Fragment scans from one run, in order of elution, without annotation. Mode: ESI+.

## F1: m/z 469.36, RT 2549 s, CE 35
            m/z (Th)    RelativeIntensity
-----------------------------------------
              235.26                  100
              297.02                   19
              300.33                   29
              365.37                   15
              379.24                   22
              380.61                   32
              381.34                   58
              382.31                   52
              407.73                   16
              424.97                   29
              426.02                   17
              427.00                   23
              429.12                   22
              450.17                   17
              451.22                   35
              452.26                   20
              453.36                   19
              460.17                   16

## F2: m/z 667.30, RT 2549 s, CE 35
            m/z (Th)    RelativeIntensity
-----------------------------------------
              452.20                   12
              453.29                    3
              495.93                    6
              510.15                   12
              511.18                    4
              591.25                    3
              617.18                    9
              618.31                    4
              635.17                  100
              636.20                   33

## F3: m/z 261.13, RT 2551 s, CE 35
            m/z (Th)    RelativeIntensity
-----------------------------------------
               97.99                   75
               99.08                    4
              121.95                    6
              140.18                    9
              186.23                    6
              204.32                   16
              215.22                    5
              218.25                    5
              218.99                   15
              220.05                    6
              221.03                   11
              231.08                    4
              237.59                    4
              240.44                    7
              242.10                   27
              243.20                   21
              244.11                    6
              261.16                  100

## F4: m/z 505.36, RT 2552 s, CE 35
            m/z (Th)    RelativeIntensity
-----------------------------------------
              271.26                  100
              312.88                   13
              329.29                   29
              373.25                    8
              407.03                   10
              431.57                    7
              459.11                   46
              460.19                   14
              461.26                    8
              462.61                    9
              468.69                    9
              480.46                   11
              486.02                    8
              487.13                   22
              488.37                   17
              489.23                   12
              494.76                    8
              496.12                    7

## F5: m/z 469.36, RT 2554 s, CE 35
            m/z (Th)    RelativeIntensity
-----------------------------------------
              235.26                   85
              300.10                   11
              300.84                   13
              364.23                   12
              365.28                   61
              381.18                  100
              382.03                   40
              407.77                   20
              408.99                   12
              425.13                   23
              427.04                   23
              428.08                   14
              450.07                   19
              451.17                   25
              452.33                   32
              453.53                   19
              458.90                   14
              460.36                   15

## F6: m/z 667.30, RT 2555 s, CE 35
            m/z (Th)    RelativeIntensity
-----------------------------------------
              452.26                   13
              453.23                    4
              496.00                    7
              510.07                   10
              511.22                    4
              591.19                    4
              617.22                   10
              618.19                    4
              635.17                  100
              636.27                   35

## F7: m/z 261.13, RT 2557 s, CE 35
            m/z (Th)    RelativeIntensity
-----------------------------------------
               98.02                   81
               99.05                    6
              125.96                    6
              140.15                   14
              185.92                    5
              187.20                    6
              204.34                   22
              214.96                   19
              216.21                    6
              218.98                   22
              220.03                   10
              221.08                   10
              239.78                    9
              242.14                   42
              243.16                   22
              244.10                   10
              251.08                   10
              261.29                  100

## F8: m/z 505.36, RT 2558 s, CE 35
            m/z (Th)    RelativeIntensity
-----------------------------------------
              271.21                  100
              329.16                   14
              384.88                    8
              416.09                   12
              417.20                    8
              430.75                   11
              444.55                    9
              458.27                   11
              459.15                   41
              460.04                   15
              462.53                    7
              464.03                    8
              467.21                   10
              486.19                   17
              487.07                   29
              488.21                   11
              489.06                    9
              494.37                   10

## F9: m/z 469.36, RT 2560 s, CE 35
            m/z (Th)    RelativeIntensity
-----------------------------------------
              235.25                  100
              288.80                   15
              365.33                   18
              381.09                   52
              382.03                   68
              387.00                   17
              423.95                   20
              425.17                   25
              426.49                   20
              427.13                   18
              444.48                   16
              450.07                   20
              451.20                   63
              452.31                   33
              453.14                   30
              454.12                   16
              460.35                   29
              461.25                   17

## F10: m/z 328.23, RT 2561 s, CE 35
            m/z (Th)    RelativeIntensity
-----------------------------------------
              133.07                    4
              177.03                    4
              251.03                    6
              253.10                    3
              283.15                  100
              284.18                   14

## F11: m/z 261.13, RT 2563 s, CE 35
            m/z (Th)    RelativeIntensity
-----------------------------------------
               98.13                   68
               99.18                    6
              126.11                    6
              139.97                    5
              186.07                    4
              204.16                   10
              205.17                    5
              214.86                    9
              216.94                    4
              218.93                   27
              220.01                    8
              221.07                   10
              231.58                    5
              240.20                   11
              242.32                   13
              243.23                   24
              244.18                   15
              261.14                  100

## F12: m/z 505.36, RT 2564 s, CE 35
            m/z (Th)    RelativeIntensity
-----------------------------------------
              271.23                  100
              401.28                    3
              415.00                    3
              423.92                    3
              439.98                    3
              444.85                    5
              454.64                    4
              458.09                   24
              459.11                   24
              460.10                    7
              462.39                    3
              465.07                    7
              484.25                    3
              485.10                    4
              486.07                    5
              487.10                   11
              488.13                    5
              495.07                    4

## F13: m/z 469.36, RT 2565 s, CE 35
            m/z (Th)    RelativeIntensity
-----------------------------------------
              235.27                   73
              296.92                   62
              379.75                   59
              381.14                  100
              382.10                   87
              389.22                   37
              421.51                   37
              423.15                   40
              424.34                   66
              425.28                   49
              426.99                   89
              427.96                   47
              440.99                   37
              450.14                   55
              451.09                   65
              452.05                   79
              452.91                   85
              459.04                   93

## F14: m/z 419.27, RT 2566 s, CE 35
            m/z (Th)    RelativeIntensity
-----------------------------------------
              143.16                   19
              203.24                   15
              221.13                   29
              239.02                  100
              256.98                   12
              287.24                   12
              304.84                    8
              376.89                   13
              382.40                   18
              383.17                   23
              396.10                   16
              396.94                   11
              399.28                   23
              400.14                   11
              400.97                   97
              408.02                   11
              408.81                   13
              410.19                   10

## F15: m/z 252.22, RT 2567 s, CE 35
            m/z (Th)    RelativeIntensity
-----------------------------------------
              207.08                  100
              208.11                   13

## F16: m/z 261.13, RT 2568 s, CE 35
            m/z (Th)    RelativeIntensity
-----------------------------------------
               97.23                    7
               98.01                   89
               99.12                   12
              125.94                   10
              140.02                    6
              144.10                   10
              204.16                   13
              218.86                   20
              219.97                    8
              220.98                   10
              228.63                    6
              232.14                    7
              240.05                   11
              241.53                    7
              242.22                   23
              243.02                   15
              244.29                   14
              261.20                  100

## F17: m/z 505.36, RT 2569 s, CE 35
            m/z (Th)    RelativeIntensity
-----------------------------------------
              271.20                  100
              329.16                    5
              374.41                    4
              415.72                    7
              423.61                    5
              430.58                    8
              438.85                    4
              443.87                    4
              458.04                   13
              459.18                   26
              463.13                    7
              464.07                    5
              483.30                    4
              484.50                    5
              485.63                    4
              486.88                   10
              488.49                    4
              495.28                    6

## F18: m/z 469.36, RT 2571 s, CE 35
            m/z (Th)    RelativeIntensity
-----------------------------------------
              235.16                   40
              297.03                   26
              301.29                   32
              314.80                   22
              340.42                   20
              371.18                   29
              372.27                   26
              380.34                   26
              381.40                   39
              382.36                  100
              424.21                   33
              425.17                   45
              427.08                   99
              428.98                   20
              450.06                   38
              451.14                   40
              452.40                   81
              459.21                   33

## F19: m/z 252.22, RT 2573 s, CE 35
            m/z (Th)    RelativeIntensity
-----------------------------------------
              207.08                  100
              208.08                   14

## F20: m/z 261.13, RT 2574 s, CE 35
            m/z (Th)    RelativeIntensity
-----------------------------------------
               97.33                   14
               98.06                  100
               99.05                   16
              122.16                    7
              127.04                    6
              140.21                   16
              204.24                   18
              205.27                    7
              215.24                   15
              217.17                   11
              218.94                   19
              220.00                   10
              220.97                    9
              225.23                   14
              242.07                   50
              243.21                   36
              244.15                    8
              261.20                   98

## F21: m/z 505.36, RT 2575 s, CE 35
            m/z (Th)    RelativeIntensity
-----------------------------------------
              271.17                  100
              329.21                    7
              343.15                    8
              401.10                    6
              420.04                    7
              430.83                   37
              445.12                   10
              458.17                   15
              459.19                   29
              460.26                   14
              462.66                   13
              473.24                    5
              483.12                    8
              485.60                   12
              486.96                   29
              488.20                   11
              489.59                    9
              494.75                    8

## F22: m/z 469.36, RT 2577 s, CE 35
            m/z (Th)    RelativeIntensity
-----------------------------------------
              235.17                   66
              297.18                   33
              301.11                   44
              373.20                   26
              380.26                   36
              381.22                   43
              382.26                  100
              387.31                   39
              409.44                   30
              422.88                   23
              424.18                   31
              425.19                   40
              428.80                   38
              450.36                   41
              451.19                   53
              452.08                   54
              453.03                   37
              460.61                   50

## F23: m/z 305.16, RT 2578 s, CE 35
            m/z (Th)    RelativeIntensity
-----------------------------------------
              145.09                    8
              171.97                    8
              191.06                    3
              216.67                   10
              218.05                    4
              238.93                    4
              258.25                    3
              259.16                    7
              260.15                   16
              263.95                    7
              264.97                    9
              269.19                   14
              276.02                   10
              285.20                    4
              286.18                    5
              287.18                   10
              288.84                  100
              305.26                   11

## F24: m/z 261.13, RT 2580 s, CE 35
            m/z (Th)    RelativeIntensity
-----------------------------------------
               98.08                   94
               99.15                    7
              126.01                    9
              162.08                   14
              186.01                   13
              204.11                   28
              214.15                    8
              216.05                   10
              219.05                   27
              219.98                   15
              221.01                   20
              225.21                    6
              239.75                    7
              240.60                    7
              242.17                   37
              243.14                   59
              244.24                    9
              261.12                  100

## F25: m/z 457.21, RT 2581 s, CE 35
            m/z (Th)    RelativeIntensity
-----------------------------------------
              135.25                    3
              173.24                    4
              191.16                   34
              209.07                  100
              277.18                    5
              421.03                    7
              438.35                    5
              438.96                   30

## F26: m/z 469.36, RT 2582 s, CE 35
            m/z (Th)    RelativeIntensity
-----------------------------------------
              235.25                  100
              297.10                   20
              379.97                   15
              381.22                   24
              382.51                   15
              387.22                   21
              422.60                   14
              423.23                   14
              425.28                   21
              426.37                   14
              427.02                   23
              448.80                   17
              450.15                   42
              451.25                   47
              452.08                   21
              453.10                   38
              459.23                   19
              460.70                   17

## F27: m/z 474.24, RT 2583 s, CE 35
            m/z (Th)    RelativeIntensity
-----------------------------------------
              209.15                   28
              269.20                   20
              287.21                   27
              299.21                   20
              385.13                   47
              410.93                   26
              426.90                   30
              428.14                   27
              429.06                   32
              431.63                   27
              437.24                   22
              438.93                   28
              453.16                   24
              455.14                   75
              456.19                   63
              456.96                  100
              457.99                   26
              464.12                   35

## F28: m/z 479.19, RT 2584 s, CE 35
            m/z (Th)    RelativeIntensity
-----------------------------------------
              245.19                    5
              289.09                   28
              290.13                    3
              316.06                    3
              393.16                    9
              435.22                  100
              436.20                   24
              437.99                   36
              439.03                    5
              455.48                    6

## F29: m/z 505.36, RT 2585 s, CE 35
            m/z (Th)    RelativeIntensity
-----------------------------------------
              177.03                   16
              271.18                   95
              329.14                   26
              358.29                   14
              415.10                   30
              430.63                   80
              431.76                   26
              447.80                   15
              458.23                   15
              459.04                  100
              460.32                   24
              461.75                   18
              484.24                   20
              486.09                   65
              487.12                   37
              488.17                   27
              489.15                   26
              494.99                   36

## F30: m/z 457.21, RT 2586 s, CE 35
            m/z (Th)    RelativeIntensity
-----------------------------------------
              173.19                    6
              191.09                   31
              209.04                  100
              420.96                    5
              438.84                   34

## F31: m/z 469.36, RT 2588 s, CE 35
            m/z (Th)    RelativeIntensity
-----------------------------------------
              235.28                  100
              377.97                   18
              381.36                   19
              397.94                   16
              422.97                   27
              424.03                   16
              425.08                   35
              426.20                   17
              427.05                   34
              427.94                   20
              429.10                   18
              450.56                   19
              451.16                   28
              452.09                   49
              453.14                   30
              454.03                   30
              458.96                   18
              459.84                   29

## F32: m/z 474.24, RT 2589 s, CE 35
            m/z (Th)    RelativeIntensity
-----------------------------------------
              209.07                   25
              235.23                   14
              239.15                   14
              269.17                   16
              385.28                   31
              386.39                   29
              421.67                   16
              426.91                   23
              428.38                   37
              429.19                   17
              432.51                   21
              438.77                   13
              443.40                   13
              455.01                   45
              456.24                   41
              457.00                  100
              458.30                   14
              465.16                   25

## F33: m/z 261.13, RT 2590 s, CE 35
            m/z (Th)    RelativeIntensity
-----------------------------------------
               98.06                   82
               99.08                    7
              140.06                    7
              144.20                    7
              204.22                    9
              215.16                   12
              216.12                    8
              218.38                   10
              219.06                   12
              219.96                    9
              221.11                    5
              232.70                    6
              239.51                    6
              240.51                   12
              242.15                   30
              243.07                   16
              244.18                    8
              261.13                  100

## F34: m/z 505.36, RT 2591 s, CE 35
            m/z (Th)    RelativeIntensity
-----------------------------------------
              271.20                  100
              329.16                   14
              342.14                    5
              355.13                    5
              419.36                    8
              430.72                   47
              431.95                    8
              457.86                    4
              459.17                   44
              460.13                   21
              461.03                   11
              462.03                   18
              479.68                    6
              482.24                   10
              486.02                   34
              487.16                   21
              488.06                   23
              489.18                    5

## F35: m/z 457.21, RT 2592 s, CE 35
            m/z (Th)    RelativeIntensity
-----------------------------------------
              135.14                    3
              173.09                    6
              191.13                   35
              209.07                  100
              421.02                    8
              438.94                   40

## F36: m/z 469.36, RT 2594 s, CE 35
            m/z (Th)    RelativeIntensity
-----------------------------------------
              235.21                  100
              297.08                   23
              380.10                   22
              382.22                   20
              386.59                   86
              423.15                   20
              425.13                   43
              426.82                   63
              428.94                   24
              431.71                   20
              438.70                   18
              444.81                   23
              449.00                   19
              450.31                   29
              452.18                   38
              453.10                   29
              454.14                   21
              459.16                   29

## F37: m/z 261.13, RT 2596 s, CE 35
            m/z (Th)    RelativeIntensity
-----------------------------------------
               97.96                   83
               99.17                    6
              122.18                    6
              162.13                    6
              187.48                    7
              204.16                   13
              214.23                    7
              215.12                    7
              218.87                   27
              220.06                    8
              220.99                   12
              226.24                    8
              237.16                    6
              240.11                   15
              242.13                   30
              243.12                   22
              244.21                   15
              261.21                  100

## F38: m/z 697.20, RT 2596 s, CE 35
            m/z (Th)    RelativeIntensity
-----------------------------------------
              297.08                   45
              314.97                   12
              339.13                   24
              363.12                   13
              381.18                   28
              454.99                   26
              467.02                   42
              484.92                   95
              490.86                   16
              502.99                  100
              520.86                   88
              527.02                   11
              538.34                   11
              625.02                   25
              643.04                   51
              661.09                   38
              677.32                   13
              679.02                   61

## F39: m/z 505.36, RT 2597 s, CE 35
            m/z (Th)    RelativeIntensity
-----------------------------------------
              271.28                  100
              328.19                    6
              342.16                    6
              374.01                   11
              381.52                    7
              416.33                    6
              417.29                    9
              430.69                    8
              459.22                   30
              460.21                   18
              461.13                   13
              462.10                    8
              464.88                    6
              481.09                    7
              482.90                    8
              486.05                   19
              487.16                   30
              488.16                   17

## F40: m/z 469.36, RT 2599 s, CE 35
            m/z (Th)    RelativeIntensity
-----------------------------------------
              235.21                  100
              335.27                   10
              368.04                   14
              372.37                   11
              380.41                   26
              381.57                   11
              420.38                   10
              423.04                   21
              425.13                   19
              427.14                   14
              427.91                   11
              429.04                   16
              450.14                   30
              451.04                   39
              452.10                   32
              452.98                   28
              453.64                   26
              460.34                   11

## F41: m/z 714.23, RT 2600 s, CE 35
            m/z (Th)    RelativeIntensity
-----------------------------------------
              273.10                   14
              297.05                   67
              315.08                   19
              339.13                   44
              363.03                   13
              381.10                   37
              436.98                   12
              454.99                   29
              466.97                   26
              473.10                   17
              485.01                  100
              485.96                   23
              490.85                   24
              502.87                   35
              520.90                   38
              624.91                   17
              643.00                   26
              678.84                   11

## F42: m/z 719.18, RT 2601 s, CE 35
            m/z (Th)    RelativeIntensity
-----------------------------------------
              499.20                   45
              500.13                   11
              543.17                  100
              544.14                   20
              675.09                   17
              676.22                    4

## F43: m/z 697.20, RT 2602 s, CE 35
            m/z (Th)    RelativeIntensity
-----------------------------------------
              297.17                   62
              315.05                   20
              339.03                   28
              363.12                   16
              381.15                   28
              437.11                   11
              454.94                   33
              466.88                   46
              484.97                  100
              490.79                   26
              496.99                   18
              502.95                   87
              520.84                   71
              539.01                   24
              625.11                   31
              643.09                   36
              661.14                   27
              679.00                   34

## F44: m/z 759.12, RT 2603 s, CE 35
            m/z (Th)    RelativeIntensity
-----------------------------------------
              377.06                    3
              462.92                    3
              487.05                    3
              497.08                   22
              539.07                    9
              582.91                  100
              583.91                    5
              672.93                    4

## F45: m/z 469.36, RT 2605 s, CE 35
            m/z (Th)    RelativeIntensity
-----------------------------------------
              235.20                  100
              297.12                   16
              364.08                   12
              368.18                   31
              369.24                   10
              380.08                   45
              381.29                   27
              382.24                    9
              423.20                   18
              424.15                   22
              425.23                   15
              427.12                   20
              448.23                   18
              449.98                   24
              451.25                   45
              452.39                   18
              453.08                   15
              458.93                   16

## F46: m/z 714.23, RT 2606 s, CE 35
            m/z (Th)    RelativeIntensity
-----------------------------------------
              273.16                   19
              297.08                   64
              315.18                   31
              339.09                   41
              363.17                   15
              381.19                   47
              437.22                   15
              455.01                   28
              467.03                   27
              473.04                   18
              484.93                  100
              485.97                   22
              490.91                   24
              502.96                   39
              520.88                   40
              539.16                   12
              624.98                   15
              642.96                   17

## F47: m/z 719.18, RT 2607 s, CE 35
            m/z (Th)    RelativeIntensity
-----------------------------------------
              499.16                   52
              500.23                   13
              543.11                  100
              544.07                   26
              675.06                   20
              676.22                    5

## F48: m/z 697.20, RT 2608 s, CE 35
            m/z (Th)    RelativeIntensity
-----------------------------------------
              297.11                   54
              315.08                   18
              339.04                   27
              363.14                   16
              381.28                   34
              455.07                   29
              467.12                   42
              485.00                  100
              490.81                   20
              502.86                   87
              520.87                   74
              538.14                   19
              539.10                   20
              625.05                   28
              642.94                   45
              660.88                   27
              663.19                   21
              678.88                   38

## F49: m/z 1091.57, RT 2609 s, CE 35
            m/z (Th)    RelativeIntensity
-----------------------------------------
              421.30                   42
              439.35                   51
              457.15                   32
              571.05                   16
              579.23                   11
              588.95                   16
              597.27                   35
              615.16                   83
              633.01                   12
              729.16                   11
              752.99                   17
              764.14                   11
              764.99                   54
              782.54                   13
              797.10                    9
              928.84                   14
              944.45                    9
              945.19                  100

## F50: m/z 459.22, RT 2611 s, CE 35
            m/z (Th)    RelativeIntensity
-----------------------------------------
              135.16                    6
              175.14                   17
              193.08                   12
              211.16                  100
              397.05                    7
              423.05                   29
              440.84                    8

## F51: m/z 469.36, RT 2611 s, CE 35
            m/z (Th)    RelativeIntensity
-----------------------------------------
              235.27                  100
              335.06                   12
              367.91                   16
              380.10                   35
              381.10                   13
              382.10                   21
              425.24                   14
              426.93                   12
              427.95                   18
              429.03                   11
              447.89                   13
              448.98                   18
              450.04                   18
              451.12                   47
              452.11                   18
              453.08                   53
              453.92                   27
              459.13                   17

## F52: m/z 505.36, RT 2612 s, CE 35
            m/z (Th)    RelativeIntensity
-----------------------------------------
              211.24                   26
              265.33                    5
              267.13                    5
              271.30                   25
              329.18                   18
              377.15                    5
              378.25                   11
              397.24                    6
              457.26                    5
              458.27                   11
              458.99                  100
              460.05                   24
              473.16                    7
              484.24                   10
              486.00                   18
              487.08                    9
              494.84                    8
              497.37                    6

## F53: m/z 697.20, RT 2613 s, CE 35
            m/z (Th)    RelativeIntensity
-----------------------------------------
              297.19                   30
              339.07                   25
              454.91                   23
              467.05                   23
              484.93                   60
              502.89                   65
              520.79                   61
              537.97                   41
              539.10                   25
              554.20                   19
              625.00                   21
              642.82                   30
              661.01                   29
              663.21                   67
              664.18                   20
              677.05                  100
              678.07                   63
              678.95                   59

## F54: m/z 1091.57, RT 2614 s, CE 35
            m/z (Th)    RelativeIntensity
-----------------------------------------
              421.33                   23
              439.27                   35
              457.18                   19
              553.09                    4
              571.07                    9
              579.22                    7
              588.99                    8
              597.17                   21
              615.14                   49
              620.88                    4
              632.99                    8
              729.18                    3
              747.24                    4
              753.07                    9
              764.87                   23
              782.99                    4
              945.04                  100

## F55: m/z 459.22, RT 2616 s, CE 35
            m/z (Th)    RelativeIntensity
-----------------------------------------
              133.18                    3
              135.15                    8
              175.20                   13
              193.12                   15
              211.16                  100
              397.06                    9
              415.15                    3
              423.03                   28
              440.92                   10

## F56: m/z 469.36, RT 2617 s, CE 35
            m/z (Th)    RelativeIntensity
-----------------------------------------
              235.29                   63
              335.27                   11
              372.36                    8
              380.39                   12
              381.37                   12
              382.26                    8
              423.28                    7
              425.10                   14
              427.07                    9
              427.97                    7
              444.21                    9
              450.16                    8
              450.99                   15
              452.02                   13
              453.22                  100
              454.27                    8
              458.85                   12
              460.16                   11

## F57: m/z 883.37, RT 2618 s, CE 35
            m/z (Th)    RelativeIntensity
-----------------------------------------
              534.21                   18
              535.27                    5
              566.21                   13
              567.25                    4
              675.12                   81
              676.26                   25
              689.10                    4
              707.15                   59
              708.20                   16
              710.29                   13
              711.26                    5
              742.27                   13
              743.28                    4
              833.12                    3
              851.16                  100
              852.16                   40
              865.16                   11
              866.34                    4

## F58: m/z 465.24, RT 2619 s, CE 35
            m/z (Th)    RelativeIntensity
-----------------------------------------
              229.11                   19
              230.26                   19
              285.24                    6
              303.06                   20
              304.03                    5
              393.12                    5
              412.17                    8
              417.91                    5
              419.12                    7
              420.29                    8
              422.97                   10
              441.30                    7
              445.32                    8
              446.92                  100
              447.88                   10
              449.17                   12
              454.26                   11
              456.87                    5

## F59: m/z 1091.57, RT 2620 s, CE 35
            m/z (Th)    RelativeIntensity
-----------------------------------------
              421.37                   20
              423.30                    5
              439.33                   25
              457.21                   15
              553.40                    4
              571.03                   11
              579.30                    4
              588.80                    7
              597.21                   22
              615.17                   41
              621.03                    5
              633.08                    6
              729.34                    4
              753.14                    7
              764.75                   22
              782.93                    5
              929.10                    4
              945.04                  100

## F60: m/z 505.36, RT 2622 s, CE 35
            m/z (Th)    RelativeIntensity
-----------------------------------------
              257.15                    9
              271.29                  100
              281.05                   23
              299.07                   27
              323.21                   13
              329.13                    6
              347.18                    7
              451.03                    8
              459.09                   19
              460.18                   12
              469.02                   29
              473.14                   16
              482.05                   10
              482.73                    7
              485.34                    7
              486.32                   11
              487.05                   26
              488.14                    6

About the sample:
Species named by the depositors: Lotus japonicus
Acquired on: LTQ-FT (Thermo Fisher Scientific)
Sample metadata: ecotype: MG-20; organism: Lotus japonicus; tissue: leaf
Project: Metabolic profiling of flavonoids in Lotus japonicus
